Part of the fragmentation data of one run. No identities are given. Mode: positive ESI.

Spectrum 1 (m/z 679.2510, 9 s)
337.1044=48
338.1093=12
339.1109=1
365.1361=100
366.1396=21
367.1385=2
391.0892=2

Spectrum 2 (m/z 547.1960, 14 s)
233.0790=13
234.0842=2
337.1051=100
338.1083=22
339.1124=2

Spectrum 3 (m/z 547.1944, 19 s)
233.0789=14
234.0818=1
337.1049=100
338.1084=18
339.1105=3

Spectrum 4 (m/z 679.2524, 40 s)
243.1012=1
337.1061=56
338.1080=12
339.1103=2
365.0414=1
365.1361=100
366.1384=20
367.1451=2
391.0880=3
485.0771=1

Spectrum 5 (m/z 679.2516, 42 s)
163.0756=2
243.0938=1
337.1047=52
338.1092=9
339.1099=1
365.0316=1
365.1359=100
366.1396=26
367.1429=2
391.0880=2

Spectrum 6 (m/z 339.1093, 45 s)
105.0334=29
131.0014=8
149.0121=19
151.0064=11
163.0754=13
167.0211=11
169.0187=16
173.0128=5
263.0075=6
337.1054=100

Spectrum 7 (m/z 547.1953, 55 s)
233.0788=14
234.0840=2
337.1049=100
338.1089=21
339.1062=3

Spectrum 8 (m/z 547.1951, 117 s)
233.0782=15
234.0817=2
337.1052=100
338.1083=24
339.1076=2

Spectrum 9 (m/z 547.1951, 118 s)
105.0322=1
233.0775=15
234.0828=2
337.1051=100
338.0618=2
338.1078=22
339.1126=2

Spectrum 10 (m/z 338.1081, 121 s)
105.0332=30
131.0007=32
149.0124=84
151.0075=55
167.0236=49
169.0188=68
191.0219=27
247.0499=28
263.0055=14
285.0670=18
338.1072=100

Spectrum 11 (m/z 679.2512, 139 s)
337.1041=53
338.1102=10
339.1120=1
365.1357=100
366.1393=25
367.1376=3
391.0885=2

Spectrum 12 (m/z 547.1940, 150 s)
233.0789=15
234.0801=2
337.1047=100
338.1093=23
339.1074=1

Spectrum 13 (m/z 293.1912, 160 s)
81.0696=14
84.0792=5
99.0433=7
101.0221=7
102.0903=50
123.1171=32
128.1085=5
145.0494=55
179.0019=10
197.0103=6
202.1066=100
203.1120=7
204.0466=5
215.0249=11
228.1245=7

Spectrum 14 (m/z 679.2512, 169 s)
243.1002=2
337.1055=50
338.1073=11
365.1357=100
366.1393=24
367.1436=4
391.0878=1

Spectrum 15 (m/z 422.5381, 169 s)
131.0008=75
149.0124=100
152.9982=21
162.9793=21
167.0219=60
180.9909=51
215.0213=15
285.0658=23
377.0267=14

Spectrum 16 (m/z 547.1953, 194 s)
149.0618=2
233.0402=1
233.0789=16
234.0801=2
285.0661=2
337.1049=100
338.1074=23
339.1124=4

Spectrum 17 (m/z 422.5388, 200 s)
105.0328=25
112.9931=19
131.0019=80
149.0120=100
152.9943=19
162.9772=16
167.0239=50
180.9891=52
197.0110=19
215.0247=15

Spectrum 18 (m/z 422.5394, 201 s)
105.0330=33
131.0004=53
149.0124=100
162.9771=16
167.0214=50
180.9920=36
197.0108=21
267.0543=19

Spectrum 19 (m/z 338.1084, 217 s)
105.0342=50
131.0009=62
149.0123=77
151.0089=66
160.9887=18
167.0224=57
169.0188=41
173.0118=23
191.0233=24
197.0131=16
215.0218=17
263.0018=18
285.0650=15
338.1077=100

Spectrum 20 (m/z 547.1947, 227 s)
233.0779=15
234.0806=2
337.1049=100
338.1081=19
339.1102=3

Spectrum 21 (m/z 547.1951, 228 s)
215.0194=1
233.0782=13
234.0825=2
337.1047=100
338.1074=17
339.1120=2
407.0639=2

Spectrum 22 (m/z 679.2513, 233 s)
149.0618=2
243.0970=2
333.0607=6
334.0638=5
335.0639=2
337.1047=48
338.1096=12
339.1102=1
365.0572=2
365.1360=100
366.1394=30
367.1443=6
385.0466=2

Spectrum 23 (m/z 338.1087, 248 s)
105.0327=30
131.0023=31
149.0099=41
151.0075=44
167.0237=33
169.0170=40
191.0230=11
197.0140=9
215.0214=17
263.0035=23
285.0658=9
338.1078=100

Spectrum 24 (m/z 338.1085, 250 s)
105.0331=14
131.0009=38
149.0131=72
149.0602=11
151.0060=41
161.9948=9
167.0220=28
169.0178=39
173.0135=23
191.0252=9
195.0155=9
197.0037=10
215.0224=30
263.0077=13
285.0639=11
338.1092=100

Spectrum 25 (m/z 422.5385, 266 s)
131.0017=87
134.9974=22
149.0122=100
149.0567=24
152.9946=63
167.0221=73
180.9895=58
197.0139=19
215.0250=30
413.9711=18

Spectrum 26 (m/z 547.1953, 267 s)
149.0144=1
163.0757=1
233.0783=15
234.0825=1
336.9666=1
337.1052=100
338.1082=24
339.1115=4

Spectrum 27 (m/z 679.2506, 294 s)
337.0472=2
337.1044=47
338.1078=10
365.1362=100
366.1401=22
367.1432=4

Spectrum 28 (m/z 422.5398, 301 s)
105.0326=16
112.9910=17
131.0004=98
134.9931=18
149.0122=100
149.0589=20
152.9939=27
162.9805=42
180.9884=43
215.0238=19
351.9645=17
373.9686=16

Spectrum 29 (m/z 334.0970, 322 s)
95.0493=2
105.0330=34
106.0363=2
131.0001=3
149.0111=2
149.0595=100
150.0630=8
151.0634=1
160.9918=1
167.0228=2
169.0199=2
179.0017=2
197.0129=3
215.0223=5
263.0045=1

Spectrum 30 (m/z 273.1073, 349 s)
84.0145=8
91.0539=7
93.0200=22
98.9747=5
105.0686=10
107.0858=36
111.0194=14
112.9894=8
113.0163=7
116.9884=9
119.0851=100
120.0273=12
120.0892=7
126.0259=18
128.9865=7
131.0012=70
133.1008=22
135.0802=23
144.9792=7
146.9944=8
149.0121=68
167.0222=50
191.0225=14
203.0241=27
219.0193=6

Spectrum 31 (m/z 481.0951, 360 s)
105.0340=7
149.0138=5
149.0587=23
179.0014=15
197.0118=16
215.0212=32
249.0390=6
267.0577=17
285.0630=17
371.0779=9
389.0535=15
407.0571=100
408.0604=24
409.0544=27
410.0535=7

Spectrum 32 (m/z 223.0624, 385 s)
56.9662=5
95.0507=17
105.0341=67
112.9916=7
131.0024=14
149.0146=10
160.9915=23
167.0222=8
179.0018=41
197.0122=70
215.0226=100
216.0245=5

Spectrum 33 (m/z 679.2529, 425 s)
184.0723=1
337.1051=40
338.1077=7
365.1368=100
366.1399=18
367.1440=3

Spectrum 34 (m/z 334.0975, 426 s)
105.0340=29
106.0355=3
130.9996=2
149.0116=2
149.0595=100
150.0640=14
151.0081=2
160.9926=2
167.0228=2
179.0003=5
197.0140=10
215.0217=11

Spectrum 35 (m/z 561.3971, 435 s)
285.0612=4
337.1075=4
373.0808=5
391.0855=17
407.0514=4
561.3981=100

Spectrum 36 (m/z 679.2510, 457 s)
184.0740=2
243.0976=1
337.1045=48
338.1077=12
365.1359=100
366.1404=23
367.1369=2

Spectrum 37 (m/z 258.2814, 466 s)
88.0761=14
130.1231=7
131.0027=20
149.0117=29
167.0219=13
256.2636=100

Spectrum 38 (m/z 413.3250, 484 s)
105.0324=5
149.0612=6
410.4741=16
411.4757=9
413.3251=100

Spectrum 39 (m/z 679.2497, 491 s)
243.1037=1
337.1045=55
338.0205=1
338.1079=12
339.1092=1
365.1360=100
366.1391=20
367.1442=3

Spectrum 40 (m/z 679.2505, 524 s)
243.1003=2
337.1054=49
338.1082=8
339.1113=1
365.0419=1
365.1364=100
366.1394=22
367.1436=3

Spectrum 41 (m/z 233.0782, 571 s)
115.9633=9
116.9716=6
117.9595=4
118.0852=7
123.0910=6
124.0864=100
125.0829=14
133.9744=5
143.9598=5
144.9820=4
148.0868=7
149.0594=36
150.0644=5
151.0876=5
152.0815=7
158.1541=37
159.1567=5
161.9691=6
163.0753=18
164.0799=4
165.1108=6
166.0975=12
173.0776=7
194.1183=4
200.9721=13
207.1240=4
217.1049=16
233.0791=16

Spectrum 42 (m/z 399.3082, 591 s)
115.9623=8
396.4539=12
397.2877=5
397.4602=5
399.3095=100

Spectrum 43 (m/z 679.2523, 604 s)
243.0976=2
337.1055=51
338.1071=10
365.1358=100
366.1397=27
367.1400=3

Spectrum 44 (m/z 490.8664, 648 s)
242.2517=32
336.8044=100
339.1774=31
381.8024=71
426.7995=37
488.3594=53

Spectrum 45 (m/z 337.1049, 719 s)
335.1868=12
337.1044=100

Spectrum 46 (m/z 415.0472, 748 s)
105.0333=30
149.0596=100
150.0607=9
150.9841=7
168.9964=6
177.0014=2
194.9725=5
195.0092=8
210.9886=3
212.9845=10
220.9882=3
230.9984=5
239.0020=19
265.0147=6
266.0277=3
283.0272=23

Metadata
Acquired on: maXis
Study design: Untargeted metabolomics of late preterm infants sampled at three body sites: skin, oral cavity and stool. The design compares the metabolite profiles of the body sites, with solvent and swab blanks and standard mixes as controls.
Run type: blank
Method: C18 RP-UPLC maXis Impact positive mode
Repository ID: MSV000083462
